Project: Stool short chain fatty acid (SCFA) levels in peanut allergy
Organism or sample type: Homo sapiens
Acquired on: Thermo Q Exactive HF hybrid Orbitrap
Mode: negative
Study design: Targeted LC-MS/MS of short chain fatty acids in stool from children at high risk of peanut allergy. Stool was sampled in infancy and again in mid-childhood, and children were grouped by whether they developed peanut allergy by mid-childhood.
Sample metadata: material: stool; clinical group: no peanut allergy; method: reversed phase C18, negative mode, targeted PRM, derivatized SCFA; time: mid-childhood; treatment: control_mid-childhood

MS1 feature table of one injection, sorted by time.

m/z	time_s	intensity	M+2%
383.851	342	7.3e3	-
369.860	342	7.1e3	-
243.011	342	6.6e3	-
312.875	342	6.4e3	-
342.947	342	1.3e4	-
319.889	342	1.1e4	-
366.930	342	9.0e3	-
387.876	342	7.6e3	-
356.940	342	7.5e3	-
323.900	342	7.4e3	-
391.896	342	1.2e4	-
360.857	342	1.1e4	-
314.923	342	7.9e3	-
204.924	342	7.6e3	-
273.098	342	1.1e4	-
159.101	342	8.9e3	-
168.947	342	7.3e3	-
426.848	342	7.1e3	-
286.908	343	1.0e4	-
463.895	343	1.0e4	-
181.931	343	9.4e3	-
398.886	343	6.8e3	-
372.995	343	1.9e4	-
217.107	343	1.6e4	-
180.929	343	1.4e4	-
384.874	343	9.6e3	-
433.132	343	2.0e4	-
277.002	343	1.2e4	-
254.905	343	1.1e4	-
450.071	343	1.0e4	-
215.092	343	1.7e4	-
333.966	343	1.4e4	-
262.075	343	1.2e4	-
227.053	343	1.1e4	-
174.001	343	1.0e4	-
275.092	344	1.3e4	-
288.972	344	1.2e4	-
278.999	344	1.2e4	-
257.103	344	1.2e4	-
214.970	344	8.2e3	-
